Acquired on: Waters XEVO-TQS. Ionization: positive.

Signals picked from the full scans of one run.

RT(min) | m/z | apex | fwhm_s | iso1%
5.25 | 236.523 | 6.0e6 | 37 | -
5.25 | 194.069 | 5.9e6 | 73 | -
5.25 | 118.056 | 4.0e6 | 20 | -
5.25 | 198.935 | 3.8e6 | 53 | -
5.25 | 236.844 | 3.1e6 | 14 | -
5.28 | 596.799 | 3.1e7 | 12 | -
5.28 | 596.927 | 2.2e7 | 12 | -
5.28 | 597.055 | 2.2e7 | 12 | -
5.28 | 597.247 | 2.1e7 | 12 | -
5.28 | 597.119 | 1.8e7 | 12 | -
5.28 | 597.375 | 1.7e7 | 12 | -
5.28 | 597.311 | 1.7e7 | 12 | -
5.28 | 597.567 | 1.3e7 | 12 | -
5.28 | 597.631 | 1.1e7 | 10 | -
5.28 | 597.759 | 1.0e7 | 12 | -
5.28 | 194.965 | 3.4e6 | 12 | -
5.28 | 193.620 | 3.3e6 | 16 | -
5.32 | 641.101 | 2.3e7 | 12 | -
5.32 | 641.037 | 2.2e7 | 12 | -
5.32 | 641.293 | 2.1e7 | 12 | -
5.32 | 641.614 | 1.5e7 | 6 | -
5.32 | 171.016 | 7.2e6 | 116 | -
5.32 | 194.133 | 6.1e6 | 63 | -
5.32 | 193.748 | 4.6e6 | 20 | -
5.32 | 114.277 | 3.5e6 | 16 | -
5.32 | 150.331 | 3.4e6 | 18 | -
5.32 | 371.371 | 3.4e6 | 49 | -
5.32 | 238.765 | 2.9e6 | 16 | -
5.35 | 684.187 | 5.2e7 | 8 | -
5.35 | 295.113 | 5.4e6 | 45 | -
5.35 | 294.729 | 4.3e6 | 22 | -
5.35 | 294.857 | 4.1e6 | 24 | -
5.35 | 393.076 | 3.8e6 | 41 | -
5.39 | 193.812 | 5.6e6 | 55 | -
5.39 | 194.389 | 5.4e6 | 55 | -
5.39 | 294.985 | 4.6e6 | 37 | -
5.39 | 100.445 | 4.1e6 | 29 | -
5.39 | 118.184 | 3.2e6 | 24 | -
5.42 | 177.675 | 7.3e6 | 92 | -
5.42 | 170.887 | 7.2e6 | 147 | -
5.42 | 150.011 | 4.2e6 | 75 | -
5.45 | 252.980 | 3.7e6 | 14 | -
5.49 | 293.320 | 1.3e7 | 16 | -
5.49 | 158.208 | 9.9e6 | 8 | -
5.49 | 157.760 | 9.6e6 | 18 | -
5.49 | 158.144 | 9.6e6 | 16 | -
5.49 | 157.952 | 9.5e6 | 10 | -
5.49 | 158.080 | 9.4e6 | 12 | -
5.49 | 177.931 | 9.0e6 | 133 | -
5.49 | 158.272 | 8.9e6 | 16 | -
5.49 | 157.888 | 8.4e6 | 12 | -
5.49 | 157.696 | 7.5e6 | 20 | -
5.49 | 158.016 | 7.5e6 | 29 | -
5.49 | 292.615 | 6.3e6 | 67 | -
5.49 | 158.336 | 6.2e6 | 16 | -
5.49 | 74.251 | 6.0e6 | 116 | -
5.49 | 295.049 | 4.8e6 | 53 | -
5.49 | 216.801 | 3.6e6 | 37 | -
5.49 | 128.750 | 3.2e6 | 94 | -
5.52 | 293.064 | 1.5e7 | 16 | -
5.52 | 292.808 | 1.5e7 | 12 | -
5.52 | 293.128 | 1.3e7 | 31 | -
5.52 | 292.872 | 1.3e7 | 16 | -
5.52 | 293.192 | 1.3e7 | 22 | -
5.52 | 293.256 | 1.2e7 | 20 | -
5.52 | 293.000 | 1.2e7 | 22 | -
5.52 | 293.448 | 1.2e7 | 18 | -
5.52 | 293.384 | 1.2e7 | 18 | -
5.52 | 292.936 | 1.1e7 | 22 | -
5.52 | 292.744 | 9.8e6 | 20 | -
5.52 | 149.115 | 9.4e6 | 20 | -
5.52 | 149.051 | 9.3e6 | 20 | -
5.52 | 148.794 | 8.3e6 | 29 | -
5.52 | 293.512 | 8.0e6 | 18 | -
5.52 | 148.923 | 8.0e6 | 18 | -
5.52 | 148.987 | 8.0e6 | 16 | -
5.52 | 148.666 | 7.5e6 | 18 | -
5.52 | 148.730 | 7.5e6 | 31 | -
5.52 | 149.179 | 6.9e6 | 22 | -
5.52 | 293.576 | 6.6e6 | 31 | -
5.52 | 148.538 | 5.6e6 | 18 | -
5.52 | 74.315 | 4.9e6 | 100 | -
5.52 | 194.453 | 4.8e6 | 59 | -
5.52 | 222.052 | 4.7e6 | 100 | -
5.52 | 221.924 | 4.6e6 | 100 | -
5.52 | 293.640 | 4.5e6 | 14 | -
5.52 | 193.684 | 4.3e6 | 43 | -
5.52 | 129.135 | 3.4e6 | 12 | -
5.56 | 148.859 | 8.7e6 | 24 | -
5.56 | 149.243 | 7.8e6 | 33 | -
5.56 | 177.611 | 6.4e6 | 104 | -
5.56 | 149.307 | 5.5e6 | 22 | -
5.56 | 194.325 | 4.9e6 | 80 | -
5.56 | 295.241 | 4.2e6 | 41 | -
5.59 | 177.867 | 1.0e7 | 106 | -
5.59 | 177.803 | 1.0e7 | 124 | -
5.59 | 178.380 | 9.7e6 | 63 | -
5.59 | 178.444 | 6.9e6 | 86 | -
5.59 | 217.185 | 6.8e6 | 71 | -
5.59 | 178.508 | 4.4e6 | 37 | -
5.59 | 293.704 | 4.3e6 | 14 | -
5.59 | 199.319 | 4.0e6 | 14 | -
5.59 | 150.203 | 3.7e6 | 16 | -
5.62 | 219.170 | 6.0e7 | 6 | -
5.62 | 228.071 | 5.9e7 | 8 | -
5.62 | 219.106 | 5.9e7 | 6 | -
5.62 | 228.199 | 5.8e7 | 8 | -
5.62 | 219.042 | 5.7e7 | 6 | -
5.62 | 228.327 | 5.7e7 | 8 | -
5.62 | 227.879 | 5.5e7 | 8 | -
5.62 | 228.135 | 5.5e7 | 8 | -
5.62 | 219.234 | 5.4e7 | 8 | -
5.62 | 228.263 | 5.4e7 | 8 | -
5.62 | 228.007 | 5.4e7 | 8 | -
5.62 | 219.298 | 5.3e7 | 6 | -
5.62 | 218.978 | 5.3e7 | 6 | -
5.62 | 227.943 | 5.2e7 | 8 | -
5.62 | 219.362 | 5.0e7 | 6 | -
5.62 | 228.455 | 5.0e7 | 8 | -
5.62 | 227.815 | 4.8e7 | 8 | -
5.62 | 218.914 | 4.8e7 | 6 | -
5.62 | 219.426 | 4.8e7 | 6 | -
5.62 | 228.391 | 4.7e7 | 8 | -
5.62 | 218.850 | 4.2e7 | 6 | -
5.62 | 218.722 | 4.1e7 | 6 | -
5.62 | 219.490 | 4.0e7 | 6 | -
5.62 | 228.519 | 4.0e7 | 8 | -
5.62 | 218.786 | 4.0e7 | 6 | -
5.62 | 227.751 | 3.9e7 | 10 | -
5.62 | 250.034 | 3.6e7 | 8 | -
5.62 | 250.227 | 3.4e7 | 8 | -
5.62 | 250.098 | 3.3e7 | 8 | -
5.62 | 250.162 | 3.0e7 | 8 | -
5.62 | 218.658 | 2.8e7 | 6 | -
5.62 | 250.291 | 2.8e7 | 8 | -
5.62 | 249.970 | 2.7e7 | 8 | -
5.62 | 250.355 | 2.6e7 | 8 | -
5.62 | 228.583 | 2.6e7 | 6 | -
5.62 | 249.906 | 2.6e7 | 10 | -
5.62 | 250.419 | 2.5e7 | 8 | -
5.62 | 249.842 | 2.5e7 | 10 | -
5.62 | 249.714 | 2.2e7 | 10 | -
5.62 | 249.778 | 2.1e7 | 14 | -
5.62 | 250.483 | 2.0e7 | 10 | -
5.62 | 228.647 | 1.6e7 | 8 | -
5.62 | 250.547 | 1.4e7 | 12 | -
5.62 | 229.352 | 1.1e7 | 6 | -
5.62 | 229.032 | 1.1e7 | 6 | -
5.62 | 227.623 | 1.0e7 | 8 | -
5.62 | 229.096 | 9.4e6 | 6 | -
5.62 | 272.190 | 9.0e6 | 8 | -
5.62 | 228.903 | 8.7e6 | 10 | -
5.62 | 271.997 | 8.2e6 | 8 | -
5.62 | 271.805 | 8.0e6 | 12 | -
5.62 | 272.254 | 6.7e6 | 8 | -
5.62 | 266.107 | 6.0e6 | 18 | -
5.62 | 251.059 | 5.5e6 | 14 | -
5.62 | 250.803 | 4.9e6 | 12 | -
5.62 | 118.056 | 4.3e6 | 31 | -
5.62 | 195.157 | 3.8e6 | 16 | -
5.62 | 198.935 | 3.5e6 | 18 | -
5.66 | 271.933 | 8.6e6 | 8 | -
5.66 | 178.124 | 8.6e6 | 128 | -
5.66 | 226.790 | 6.2e6 | 45 | -
5.66 | 194.197 | 5.8e6 | 65 | -
5.66 | 128.942 | 4.6e6 | 24 | -
5.66 | 88.213 | 4.5e6 | 39 | -
5.66 | 293.960 | 3.5e6 | 12 | -
5.69 | 99.996 | 1.2e7 | 102 | -
5.69 | 280.065 | 1.1e7 | 139 | -
5.69 | 177.996 | 9.0e6 | 122 | -
5.69 | 292.680 | 8.0e6 | 47 | -
5.69 | 177.739 | 8.0e6 | 128 | -
5.69 | 193.941 | 5.0e6 | 80 | -
5.69 | 74.379 | 4.3e6 | 31 | -
5.69 | 217.121 | 3.8e6 | 98 | -
5.73 | 100.252 | 1.1e7 | 65 | -
5.73 | 100.316 | 9.6e6 | 67 | -
5.73 | 74.123 | 7.8e6 | 69 | -
5.73 | 264.890 | 7.5e6 | 12 | -
5.73 | 73.803 | 6.2e6 | 92 | -
5.73 | 216.993 | 5.8e6 | 69 | -
5.73 | 87.764 | 5.8e6 | 84 | -
5.73 | 73.739 | 5.7e6 | 75 | -
5.73 | 150.139 | 4.5e6 | 14 | -
5.73 | 87.636 | 4.1e6 | 39 | -
5.73 | 199.384 | 3.9e6 | 14 | -
5.73 | 283.203 | 3.5e6 | 16 | -
5.76 | 100.124 | 1.1e7 | 75 | -
5.76 | 178.188 | 9.8e6 | 86 | -
5.76 | 216.865 | 5.5e6 | 20 | -
5.76 | 149.947 | 4.6e6 | 18 | -
5.76 | 149.755 | 3.7e6 | 16 | -
5.76 | 177.099 | 3.5e6 | 22 | -
5.76 | 216.737 | 3.1e6 | 12 | -
5.79 | 100.188 | 1.3e7 | 63 | -
5.79 | 100.060 | 1.1e7 | 114 | -
5.79 | 99.548 | 5.9e6 | 51 | -
5.79 | 371.307 | 5.0e6 | 27 | -
5.79 | 370.795 | 4.5e6 | 18 | -
